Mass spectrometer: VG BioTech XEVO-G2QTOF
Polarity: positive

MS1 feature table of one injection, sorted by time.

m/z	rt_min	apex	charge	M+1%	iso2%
424.298	11.38	4.8e2	-	-	-
459.301	11.38	4.5e2	-	-	-
384.350	11.38	5.8e2	-	-	-
407.336	11.38	4.1e2	-	-	-
249.206	11.38	3.1e2	-	-	-
233.075	11.38	4.1e2	-	-	-
130.159	11.38	2.8e2	-	-	-
355.285	11.38	3.4e2	-	-	-
377.320	11.38	2.8e2	-	-	-
482.401	11.38	2.6e2	-	-	-
517.346	11.39	2.7e2	-	-	-
443.332	11.39	2.9e2	-	-	-
174.128	11.39	4.0e2	-	-	-
217.105	11.39	4.2e2	-	-	-
484.416	11.39	3.7e2	-	-	-
473.329	11.39	3.3e2	-	-	-
561.375	11.39	2.9e2	-	-	-
723.462	11.39	4.1e2	1	54	-
231.099	11.39	3.6e2	-	-	-
487.360	11.39	2.7e2	-	-	-
229.142	11.40	6.2e2	-	-	-
158.098	11.40	2.8e2	-	-	-
146.977	11.40	2.8e2	-	-	-
424.304	11.40	5.6e2	-	-	-
473.324	11.40	3.6e2	-	-	-
429.297	11.40	3.6e2	-	-	-
679.433	11.41	4.1e2	-	-	-
482.401	11.41	3.0e2	-	-	-
526.431	11.41	4.0e2	-	-	-
391.285	11.41	3.4e2	-	-	-
158.095	11.41	3.1e2	-	-	-
171.152	11.41	5.3e2	-	-	-
384.340	11.41	4.3e2	-	-	-
399.304	11.41	3.3e2	-	-	-
385.271	11.41	4.5e2	-	-	-
289.141	11.41	5.2e2	-	-	-
354.287	11.41	3.6e2	-	-	-
122.927	11.41	2.8e2	-	-	-
359.240	11.41	3.4e2	-	-	-
424.311	11.42	4.1e2	-	-	-
270.280	11.42	2.7e2	-	-	-
233.080	11.43	5.8e2	-	-	-
429.240	11.43	5.4e2	-	-	-
591.382	11.43	3.2e2	-	-	-
327.196	11.43	2.6e2	-	-	-
174.128	11.43	5.3e2	1	21	-
547.360	11.43	4.9e2	-	-	-
359.238	11.43	3.0e2	-	-	-
130.159	11.44	3.2e2	-	-	-
262.181	11.44	2.8e2	-	-	-
104.107	11.44	3.9e2	-	-	-
171.152	11.44	3.2e2	-	-	-
245.113	11.44	6.3e2	-	-	-
723.467	11.44	3.4e2	-	-	-
415.286	11.45	4.8e2	-	-	-
217.108	11.45	4.3e2	-	-	-
354.287	11.45	2.8e2	-	-	-
146.979	11.45	4.9e2	-	-	-
459.316	11.46	2.9e2	-	-	-
174.130	11.46	3.5e2	-	-	-
139.915	11.46	3.5e2	-	-	-
482.404	11.46	2.8e2	-	-	-
170.094	11.46	3.6e2	-	-	-
503.336	11.46	2.8e2	-	-	-
104.108	11.47	4.6e2	-	-	-
327.195	11.47	2.7e2	-	-	-
649.123	11.47	4.4e2	1	58	-
171.149	11.47	5.2e2	-	-	-
289.144	11.47	5.1e2	-	-	-
158.095	11.47	3.2e2	-	-	-
635.422	11.48	3.7e2	-	-	-
368.304	11.48	3.4e2	-	-	-
391.284	11.48	3.1e2	-	-	-
215.126	11.48	4.8e2	-	-	-
289.140	11.48	4.5e2	-	-	-
591.378	11.48	3.0e2	-	-	-
406.332	11.48	4.2e2	-	-	-
679.444	11.48	2.7e2	-	-	-
112.087	11.48	5.2e2	-	-	-
174.125	11.48	4.2e2	-	-	-
146.981	11.49	5.0e2	-	-	-
234.020	11.49	3.6e2	-	-	-
158.098	11.49	2.8e2	-	-	-
591.390	11.49	3.9e2	-	-	-
122.924	11.49	3.4e2	-	-	-
233.080	11.50	6.1e2	-	-	-
429.239	11.50	5.4e2	-	-	-
231.102	11.50	4.3e2	-	-	-
217.106	11.50	4.1e2	-	-	-
146.983	11.50	4.6e2	-	-	-
174.134	11.51	2.9e2	-	-	-
249.205	11.51	2.7e2	-	-	-
115.086	11.51	2.6e2	-	-	-
245.118	11.51	6.1e2	-	-	-
104.105	11.51	3.3e2	-	-	-
217.103	11.52	3.3e2	-	-	-
146.979	11.52	3.9e2	-	-	-
621.271	11.52	6.4e2	-	-	-
659.229	11.53	2.8e2	-	-	-
671.279	11.53	5.3e2	-	-	-
271.194	11.53	4.9e2	-	-	-
689.230	11.53	3.2e2	-	-	-
630.296	11.53	3.2e2	-	-	-
694.246	11.53	3.2e2	-	-	-
274.142	11.53	2.7e2	-	-	-
605.273	11.53	2.7e2	-	-	-
648.256	11.53	4.8e2	-	-	-
690.242	11.53	3.6e2	1	25	-
664.316	11.53	2.7e2	-	-	-
677.262	11.53	2.7e2	-	-	-
638.268	11.53	2.7e2	-	-	-
249.206	11.53	2.8e2	-	-	-
271.189	11.54	5.5e2	-	-	-
101.073	11.54	4.5e2	-	-	-
671.265	11.54	3.4e2	-	-	-
653.297	11.54	2.8e2	-	-	-
693.230	11.54	4.4e2	1	46	-
694.287	11.54	2.8e2	-	-	-
677.246	11.54	2.8e2	-	-	-
667.283	11.54	2.7e2	-	-	-
689.235	11.54	3.9e2	-	-	-
710.385	11.54	2.7e2	-	-	-
622.289	11.55	4.6e2	-	-	-
648.239	11.55	3.6e2	-	-	-
217.105	11.55	2.8e2	-	-	-
605.278	11.55	2.8e2	-	-	-
630.271	11.55	4.2e2	-	-	-
215.126	11.55	3.7e2	-	-	-
233.080	11.55	5.2e2	-	-	-
591.389	11.55	2.8e2	1	33	-
170.096	11.56	3.9e2	-	-	-
422.307	11.56	4.9e2	-	-	-
174.127	11.57	4.9e2	-	-	-
231.103	11.57	3.5e2	-	-	-
149.022	11.57	3.2e2	-	-	-
187.127	11.57	2.7e2	-	-	-
229.141	11.57	5.3e2	-	-	-
422.299	11.57	4.0e2	-	-	-
215.125	11.57	5.2e2	-	-	-
459.310	11.57	2.7e2	-	-	-
647.240	11.57	4.3e2	-	-	-
368.299	11.58	2.7e2	-	-	-
249.206	11.58	3.0e2	-	-	-
182.190	11.58	4.6e2	-	-	-
112.087	11.59	4.1e2	-	-	-
526.434	11.59	2.6e2	-	-	-
647.254	11.59	4.1e2	-	-	-
409.266	11.59	2.8e2	-	-	-
646.245	11.59	4.6e2	-	-	-
217.107	11.59	3.9e2	-	-	-
139.915	11.59	2.9e2	-	-	-
171.149	11.60	6.5e2	-	-	-
289.138	11.60	4.6e2	-	-	-
449.195	11.60	4.7e2	-	-	-
310.313	11.60	3.8e2	-	-	-
158.097	11.60	3.4e2	-	-	-
149.022	11.60	3.0e2	-	-	-
231.098	11.61	4.7e2	-	-	-
122.925	11.61	3.0e2	-	-	-
288.164	11.61	2.8e2	-	-	-
115.085	11.61	3.4e2	-	-	-
130.159	11.61	3.1e2	-	-	-
229.143	11.61	4.4e2	-	-	-
679.444	11.61	2.8e2	-	-	-
289.143	11.61	6.1e2	-	-	-
459.307	11.61	3.0e2	-	-	-
102.128	11.61	3.0e2	-	-	-
368.309	11.61	2.7e2	-	-	-
503.333	11.62	3.5e2	-	-	-
171.148	11.62	3.5e2	-	-	-
289.140	11.62	5.8e2	-	-	-
368.302	11.62	3.3e2	-	-	-
399.307	11.62	2.7e2	-	-	-
104.107	11.63	5.4e2	-	-	-
233.079	11.63	4.9e2	-	-	-
231.099	11.63	3.8e2	-	-	-
102.127	11.64	3.1e2	-	-	-
547.359	11.64	2.7e2	-	-	-
171.151	11.64	4.2e2	-	-	-
289.147	11.64	4.4e2	-	-	-
234.019	11.64	4.4e2	-	-	-
503.337	11.64	3.0e2	-	-	-
368.299	11.64	2.8e2	-	-	-
233.082	11.64	4.8e2	-	-	-
182.194	11.64	4.0e2	-	-	-
422.307	11.64	3.4e2	-	-	-
207.160	11.64	3.0e2	-	-	-
273.111	11.64	2.7e2	-	-	-
608.289	11.65	5.2e2	-	-	-
170.102	11.65	2.7e2	-	-	-
139.913	11.65	3.8e2	-	-	-
289.141	11.66	5.2e2	-	-	-
645.247	11.66	4.3e2	1	41	-
607.307	11.66	3.4e2	-	-	-
231.100	11.66	5.1e2	-	-	-
229.140	11.66	4.8e2	-	-	-
217.106	11.66	3.9e2	-	-	-
234.015	11.66	2.8e2	-	-	-
415.287	11.66	2.7e2	-	-	-
249.206	11.67	3.5e2	-	-	-
